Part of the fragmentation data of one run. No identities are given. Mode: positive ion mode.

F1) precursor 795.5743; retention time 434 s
133.090 (1), 793.559 (1), 795.575 (100)

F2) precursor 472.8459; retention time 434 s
89.063 (73), 133.091 (100), 144.082 (18), 154.090 (38), 177.116 (42), 233.080 (24), 251.092 (33), 261.118 (36), 277.105 (23), 289.168 (22), 318.214 (18), 333.201 (27), 419.241 (19), 427.335 (20), 449.188 (28), 450.305 (25), 470.299 (17), 471.345 (17)

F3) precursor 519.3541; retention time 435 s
89.063 (4), 124.084 (1), 133.091 (4), 149.100 (1), 177.118 (3), 377.229 (1), 433.210 (1), 449.180 (2), 451.181 (2), 454.185 (1), 471.206 (1), 474.197 (4), 476.197 (2), 516.343 (9), 516.391 (2), 516.847 (8), 517.390 (24), 519.353 (100)

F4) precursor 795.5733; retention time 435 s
133.092 (1), 792.621 (1), 793.556 (1), 795.573 (100)

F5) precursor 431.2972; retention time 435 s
89.063 (12), 133.091 (14), 207.063 (6), 233.078 (10), 251.098 (18), 277.106 (8), 406.274 (8), 428.287 (73), 428.789 (74), 429.335 (97), 431.296 (100)

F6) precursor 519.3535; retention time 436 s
89.062 (3), 133.091 (5), 144.084 (3), 166.093 (1), 177.120 (3), 232.086 (1), 251.088 (1), 333.201 (2), 377.229 (1), 449.182 (2), 451.189 (2), 474.194 (2), 476.200 (1), 516.341 (10), 516.841 (7), 517.394 (11), 517.846 (2), 519.351 (100)

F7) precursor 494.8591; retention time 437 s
87.047 (15), 89.063 (72), 102.069 (13), 124.085 (34), 133.091 (100), 134.090 (14), 144.082 (23), 166.097 (18), 177.116 (38), 207.059 (16), 251.090 (20), 277.108 (18), 333.197 (22), 377.232 (18), 463.260 (14), 472.316 (27), 481.275 (16), 492.325 (17)

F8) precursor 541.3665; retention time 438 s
85.105 (1), 89.062 (4), 102.072 (1), 133.090 (6), 144.080 (1), 177.121 (2), 178.120 (1), 289.169 (1), 333.203 (2), 363.177 (1), 375.211 (1), 377.228 (1), 419.240 (1), 451.230 (1), 538.357 (12), 538.856 (6), 539.351 (4), 541.365 (100)

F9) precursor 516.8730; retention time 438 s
89.062 (76), 133.091 (100), 144.080 (48), 166.098 (22), 177.119 (50), 221.148 (28), 289.176 (19), 333.200 (25), 375.217 (17), 377.225 (26), 385.196 (15), 449.184 (40), 451.185 (12), 474.204 (24), 481.280 (15), 494.336 (14), 514.335 (39), 514.837 (16)

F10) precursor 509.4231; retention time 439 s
85.104 (18), 89.062 (61), 97.104 (7), 113.135 (13), 133.090 (100), 144.084 (8), 177.120 (54), 178.123 (9), 251.094 (9), 283.184 (9), 289.177 (9), 327.223 (6), 333.205 (15), 375.210 (7), 377.228 (8), 433.208 (15), 483.815 (7), 507.347 (87)

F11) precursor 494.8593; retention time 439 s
80.056 (13), 89.062 (72), 102.071 (31), 124.089 (13), 133.089 (100), 144.083 (41), 177.118 (61), 207.064 (23), 221.147 (14), 233.077 (12), 251.092 (16), 277.106 (14), 333.198 (15), 340.739 (16), 437.258 (18), 481.282 (23), 492.317 (30), 493.344 (16)

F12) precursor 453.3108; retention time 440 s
89.062 (9), 102.070 (3), 133.091 (6), 177.117 (5), 207.061 (3), 218.103 (2), 233.079 (3), 240.119 (2), 251.088 (6), 277.108 (4), 333.199 (2), 377.231 (2), 428.285 (6), 437.250 (2), 450.302 (51), 450.804 (33), 451.303 (11), 453.310 (100)

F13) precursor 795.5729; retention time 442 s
133.091 (1), 795.573 (100)

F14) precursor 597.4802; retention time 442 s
85.102 (13), 87.047 (7), 89.062 (58), 113.135 (10), 117.096 (10), 127.152 (9), 133.091 (100), 134.094 (7), 141.169 (5), 175.106 (6), 177.118 (42), 183.218 (16), 221.147 (8), 318.222 (5), 371.240 (7), 415.268 (6), 428.285 (13), 595.403 (14)

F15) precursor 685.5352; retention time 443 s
85.104 (9), 89.062 (44), 99.120 (6), 113.136 (5), 117.095 (7), 127.152 (9), 133.090 (100), 134.095 (8), 141.168 (5), 177.119 (40), 178.121 (5), 183.218 (15), 221.145 (7), 271.273 (12), 315.300 (7), 503.328 (5), 682.462 (6), 685.534 (5)

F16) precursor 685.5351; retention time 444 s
85.103 (6), 87.048 (6), 89.062 (49), 99.120 (5), 113.136 (8), 117.094 (11), 127.154 (8), 131.077 (5), 133.090 (100), 134.095 (6), 141.170 (5), 177.119 (42), 183.217 (13), 221.145 (8), 227.247 (7), 271.273 (5), 315.302 (6), 685.538 (6)

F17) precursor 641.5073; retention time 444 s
85.104 (5), 89.062 (34), 127.152 (4), 133.091 (60), 134.093 (4), 177.119 (27), 183.217 (8), 221.148 (6), 271.271 (4), 325.211 (100), 326.217 (16), 337.118 (71), 338.121 (13), 340.231 (3), 459.297 (4), 639.434 (3)

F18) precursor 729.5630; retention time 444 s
85.104 (7), 89.062 (42), 99.120 (6), 113.136 (8), 117.095 (9), 127.151 (6), 131.075 (7), 133.091 (100), 134.094 (8), 177.119 (44), 178.120 (6), 183.219 (15), 221.148 (13), 227.246 (6), 271.273 (9), 315.300 (4), 384.259 (5), 547.350 (4)

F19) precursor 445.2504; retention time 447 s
179.075 (4), 259.045 (3), 315.110 (5), 389.186 (6), 443.352 (100), 445.251 (13)

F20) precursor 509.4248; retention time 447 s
71.088 (6), 85.104 (23), 89.062 (91), 99.120 (7), 127.152 (10), 133.091 (95), 134.093 (7), 177.120 (41), 183.218 (14), 274.191 (12), 283.186 (8), 296.205 (100), 296.706 (28), 297.208 (8), 327.211 (14), 367.101 (9), 385.105 (6), 441.169 (10)

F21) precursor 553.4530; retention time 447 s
71.088 (5), 85.103 (11), 89.063 (64), 99.120 (5), 113.136 (5), 117.094 (8), 133.090 (100), 134.093 (6), 177.119 (37), 178.125 (5), 183.220 (12), 271.272 (5), 283.186 (5), 296.206 (5), 318.221 (6), 340.232 (43), 340.735 (19), 371.243 (8)

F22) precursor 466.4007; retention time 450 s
71.087 (16), 85.103 (26), 89.062 (75), 99.120 (7), 111.121 (7), 113.136 (7), 127.154 (6), 133.091 (100), 153.002 (5), 161.071 (9), 162.986 (8), 177.119 (28), 180.998 (34), 183.217 (7), 195.135 (6), 199.008 (9), 252.176 (19), 283.187 (14)

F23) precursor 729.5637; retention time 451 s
85.104 (10), 89.062 (53), 117.096 (13), 133.090 (100), 134.093 (9), 175.103 (7), 177.118 (47), 178.120 (8), 183.219 (24), 221.145 (11), 227.246 (9), 271.270 (9), 389.232 (7), 445.248 (17), 663.493 (12), 664.492 (7), 680.463 (10), 726.488 (8)

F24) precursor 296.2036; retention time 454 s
119.005 (10), 139.057 (8), 145.023 (8), 148.061 (7), 161.072 (34), 163.034 (22), 181.046 (27), 183.085 (23), 189.048 (16), 205.099 (32), 207.061 (48), 225.072 (9), 233.078 (27), 251.088 (48), 274.191 (8), 275.196 (7), 277.104 (34), 296.203 (100)

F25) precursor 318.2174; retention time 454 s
105.036 (19), 145.021 (10), 148.063 (10), 149.065 (36), 150.069 (43), 161.070 (13), 163.032 (18), 181.046 (10), 183.086 (16), 189.051 (10), 205.099 (14), 207.063 (37), 227.110 (9), 233.077 (17), 251.090 (50), 277.106 (30), 303.123 (10), 318.218 (100)

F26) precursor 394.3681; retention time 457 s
85.103 (24), 89.062 (57), 133.090 (93), 134.092 (12), 151.102 (23), 157.104 (14), 177.120 (12), 195.129 (100), 196.136 (14), 207.027 (18), 377.340 (16)

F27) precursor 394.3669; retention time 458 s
89.061 (100), 133.089 (94), 151.102 (24), 177.122 (15), 195.129 (88)

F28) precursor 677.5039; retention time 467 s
337.116 (17), 338.120 (2), 365.148 (38), 366.150 (6), 675.473 (1), 677.502 (100)

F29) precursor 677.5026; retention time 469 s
337.116 (35), 338.118 (5), 365.148 (67), 366.150 (13), 677.502 (100)

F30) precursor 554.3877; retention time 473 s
177.120 (2), 313.211 (2), 551.384 (4), 551.881 (3), 554.388 (100)

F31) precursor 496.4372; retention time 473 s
133.086 (70), 261.117 (60), 283.182 (100), 494.581 (90)

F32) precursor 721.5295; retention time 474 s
89.062 (3), 395.388 (3), 718.507 (2), 719.473 (5), 721.529 (100)

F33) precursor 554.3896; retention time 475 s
337.115 (3), 551.377 (4), 552.401 (3), 554.389 (100)

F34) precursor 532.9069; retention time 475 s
99.082 (4), 233.181 (6), 530.392 (5), 531.402 (100)

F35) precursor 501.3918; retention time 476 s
397.181 (1), 415.198 (3), 433.209 (5), 434.209 (1), 451.217 (3), 499.391 (11), 501.393 (100)

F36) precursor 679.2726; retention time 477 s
337.116 (52), 338.121 (9), 365.148 (100), 366.152 (25), 367.152 (3), 677.502 (37)

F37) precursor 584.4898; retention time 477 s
89.062 (81), 131.087 (42), 133.089 (100), 221.147 (39), 337.113 (81), 371.241 (56), 584.498 (39)

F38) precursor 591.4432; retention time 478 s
411.374 (100), 412.379 (37), 429.385 (4), 589.445 (76), 591.452 (6)

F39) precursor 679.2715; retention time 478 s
337.114 (48), 338.119 (11), 365.147 (100), 366.151 (20), 367.153 (4), 677.500 (65)

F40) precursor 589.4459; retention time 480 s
411.375 (78), 412.381 (13), 429.383 (5), 586.367 (3), 586.872 (3), 587.421 (6), 589.445 (100)

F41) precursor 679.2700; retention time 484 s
337.115 (50), 338.120 (9), 365.147 (100), 366.151 (21), 677.498 (13)

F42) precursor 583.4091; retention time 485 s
133.087 (2), 267.160 (2), 580.398 (3), 580.904 (3), 581.022 (2), 581.396 (2), 583.408 (100)

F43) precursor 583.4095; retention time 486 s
133.089 (1), 149.065 (1), 175.139 (2), 267.164 (2), 337.122 (2), 365.149 (2), 580.372 (2), 580.398 (2), 580.903 (1), 581.307 (1), 581.394 (2), 581.426 (2), 583.408 (100)

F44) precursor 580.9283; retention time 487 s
117.096 (65), 175.135 (74), 337.112 (100), 429.289 (49), 577.896 (67), 579.346 (68), 579.398 (86)

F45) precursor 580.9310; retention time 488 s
117.095 (100), 266.154 (31), 267.165 (33), 337.118 (49), 563.398 (38), 579.348 (89)

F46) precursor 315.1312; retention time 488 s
105.036 (31), 149.064 (100), 150.067 (12)

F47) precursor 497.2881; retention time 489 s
269.147 (5), 329.097 (5), 365.201 (6), 385.157 (21), 386.160 (5), 441.223 (44), 442.224 (14), 494.343 (5), 494.579 (8), 495.273 (12), 495.319 (5), 495.360 (9), 495.578 (8), 497.288 (100)

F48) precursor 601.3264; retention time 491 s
177.033 (2), 179.074 (11), 259.042 (14), 315.106 (33), 316.111 (3), 365.147 (2), 427.200 (2), 443.196 (3), 471.188 (9), 472.193 (2), 499.256 (12), 500.258 (3), 501.273 (5), 527.252 (15), 528.258 (3), 545.263 (16), 546.268 (4), 601.327 (100)

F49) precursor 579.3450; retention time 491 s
152.999 (6), 162.983 (8), 180.995 (41), 199.006 (9), 216.996 (7), 219.012 (8), 235.007 (33), 237.059 (8), 244.990 (18), 263.002 (100), 264.006 (8), 281.013 (4), 291.071 (3), 293.123 (3), 319.066 (11), 375.130 (4), 393.143 (4), 449.204 (6)

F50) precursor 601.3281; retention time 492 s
177.034 (3), 179.073 (13), 259.041 (18), 315.105 (42), 316.109 (5), 427.193 (2), 443.194 (4), 445.210 (2), 471.188 (10), 472.191 (3), 499.256 (12), 500.260 (4), 501.271 (5), 527.252 (18), 528.256 (4), 545.264 (17), 546.267 (5), 601.327 (100)

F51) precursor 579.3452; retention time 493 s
152.998 (6), 162.983 (8), 180.995 (43), 191.015 (3), 199.005 (8), 216.996 (7), 219.012 (8), 235.007 (35), 237.059 (9), 244.991 (16), 263.002 (100), 264.007 (10), 281.013 (4), 293.124 (4), 319.066 (14), 375.132 (5), 393.144 (5), 449.206 (10)

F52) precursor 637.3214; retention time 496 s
147.120 (9), 239.053 (5), 337.033 (28), 338.035 (3), 393.097 (37), 394.099 (6), 469.129 (5), 525.194 (33), 526.196 (8), 581.257 (100), 582.260 (32), 583.264 (6), 637.321 (38)

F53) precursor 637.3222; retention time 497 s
147.120 (6), 239.055 (4), 325.209 (4), 337.033 (25), 393.098 (39), 394.099 (6), 469.130 (6), 525.194 (35), 526.197 (10), 581.258 (100), 582.261 (33), 583.264 (5), 637.320 (38)

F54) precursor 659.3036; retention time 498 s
133.087 (4), 177.115 (3), 337.115 (3), 365.139 (3), 503.307 (3), 643.461 (3), 657.471 (10), 659.303 (100)

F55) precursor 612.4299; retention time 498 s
337.116 (5), 608.887 (5), 609.327 (3), 609.399 (7), 609.915 (3), 610.371 (4), 612.430 (100)

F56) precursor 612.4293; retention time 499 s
133.093 (1), 175.138 (2), 179.073 (1), 608.898 (2), 609.380 (4), 609.427 (2), 609.932 (2), 610.385 (1), 612.429 (100)

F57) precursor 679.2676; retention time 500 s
337.114 (51), 338.116 (7), 365.146 (100), 366.151 (22), 367.151 (4), 581.256 (12), 582.259 (4), 637.323 (11), 676.482 (3), 677.499 (3)

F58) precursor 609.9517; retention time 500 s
117.092 (23), 149.064 (10), 180.994 (9), 284.271 (10), 323.094 (16), 357.277 (11), 401.297 (15), 411.374 (15), 417.248 (17), 418.257 (10), 607.431 (15), 608.384 (100), 609.954 (10)

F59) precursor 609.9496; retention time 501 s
117.095 (9), 125.002 (7), 133.086 (9), 175.136 (11), 283.269 (11), 337.107 (7), 365.146 (6), 389.260 (7), 411.380 (6), 417.239 (6), 445.323 (10), 447.301 (6), 463.254 (8), 533.376 (6), 564.374 (7), 607.435 (7), 608.388 (100)

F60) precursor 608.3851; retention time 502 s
117.096 (11), 125.004 (12), 149.064 (8), 209.066 (12), 323.096 (15), 367.119 (10), 389.263 (8), 401.298 (10), 411.145 (10), 445.323 (17), 447.315 (12), 455.178 (13), 605.462 (31), 606.429 (11), 608.380 (100)

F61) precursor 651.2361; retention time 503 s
337.113 (100), 338.116 (20), 648.487 (4)

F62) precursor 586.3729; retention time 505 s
87.044 (5), 89.061 (4), 133.090 (5), 149.061 (5), 323.095 (9), 357.268 (6), 401.301 (8), 445.325 (12), 489.352 (7), 533.362 (4), 559.395 (7), 583.403 (12), 583.907 (5), 584.404 (5), 586.370 (100)

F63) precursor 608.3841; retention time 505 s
89.061 (6), 115.080 (8), 117.090 (4), 125.002 (6), 175.138 (7), 289.169 (4), 323.086 (6), 401.317 (5), 411.155 (5), 445.326 (5), 489.357 (8), 499.201 (6), 533.384 (4), 577.404 (6), 605.456 (7), 606.397 (8), 606.461 (6), 608.385 (100)

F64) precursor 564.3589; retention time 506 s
125.005 (12), 207.141 (18), 323.095 (10), 337.110 (5), 357.269 (7), 367.122 (9), 401.294 (12), 402.299 (5), 445.329 (7), 489.356 (5), 533.377 (5), 559.396 (6), 561.431 (11), 562.394 (9), 564.359 (100)

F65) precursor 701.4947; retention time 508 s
117.089 (3), 365.144 (7), 687.499 (4), 699.507 (4), 701.496 (100)

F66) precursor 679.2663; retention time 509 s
337.112 (42), 338.117 (15), 365.146 (100), 366.146 (20)

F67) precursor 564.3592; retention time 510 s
101.059 (12), 207.103 (9), 207.140 (43), 251.128 (7), 267.162 (12), 309.286 (32), 368.125 (6), 401.294 (8), 411.144 (8), 445.331 (14), 446.325 (6), 499.204 (7), 533.378 (8), 559.389 (8), 561.403 (17), 561.876 (5), 562.404 (6), 564.360 (100)

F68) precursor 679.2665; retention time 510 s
337.114 (50), 338.118 (10), 365.145 (100), 366.148 (25), 367.150 (4)

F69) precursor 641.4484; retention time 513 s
117.087 (1), 175.136 (2), 215.153 (1), 325.206 (9), 326.212 (2), 337.112 (8), 365.142 (1), 638.432 (1), 638.928 (1), 639.367 (2), 639.422 (2), 641.448 (100)

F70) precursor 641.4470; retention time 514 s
133.090 (1), 175.133 (1), 325.206 (6), 327.204 (1), 331.219 (1), 337.113 (4), 389.256 (1), 447.309 (1), 505.341 (1), 622.440 (1), 637.898 (1), 638.395 (1), 639.399 (2), 639.466 (1), 639.916 (1), 641.449 (100)

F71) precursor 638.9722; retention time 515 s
117.095 (42), 133.088 (16), 175.135 (29), 233.184 (20), 309.285 (20), 325.206 (100), 326.212 (30), 337.112 (77), 338.120 (20), 447.299 (34), 621.442 (12), 635.427 (18), 636.436 (25), 637.409 (30)

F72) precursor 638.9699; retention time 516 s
117.091 (20), 175.135 (21), 186.127 (15), 233.179 (19), 325.206 (100), 326.210 (28), 337.112 (97), 338.113 (17), 389.264 (24), 447.305 (28), 635.402 (15), 635.444 (34), 636.424 (20), 636.455 (28), 637.406 (54)

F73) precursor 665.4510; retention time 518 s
323.093 (11), 325.203 (5), 337.117 (4), 339.259 (3), 357.266 (4), 365.144 (8), 367.121 (3), 401.297 (22), 402.298 (5), 445.323 (7), 481.272 (3), 525.298 (5), 663.396 (13), 663.477 (18), 663.913 (6), 665.451 (100)

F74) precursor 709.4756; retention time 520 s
108.087 (4), 233.179 (5), 323.093 (7), 337.111 (6), 339.261 (3), 365.144 (82), 366.148 (17), 367.118 (5), 367.149 (4), 401.297 (15), 402.303 (5), 445.321 (7), 463.246 (3), 481.259 (4), 489.353 (4), 707.426 (8), 707.507 (11), 709.476 (100)

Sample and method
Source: Homo sapiens
MS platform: maXis
Preparation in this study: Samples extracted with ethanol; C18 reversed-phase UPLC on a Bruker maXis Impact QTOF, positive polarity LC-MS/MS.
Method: C18 RP-UPLC maXis Impact positive mode
Clinical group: healthy late preterm infant
Material: skin swab
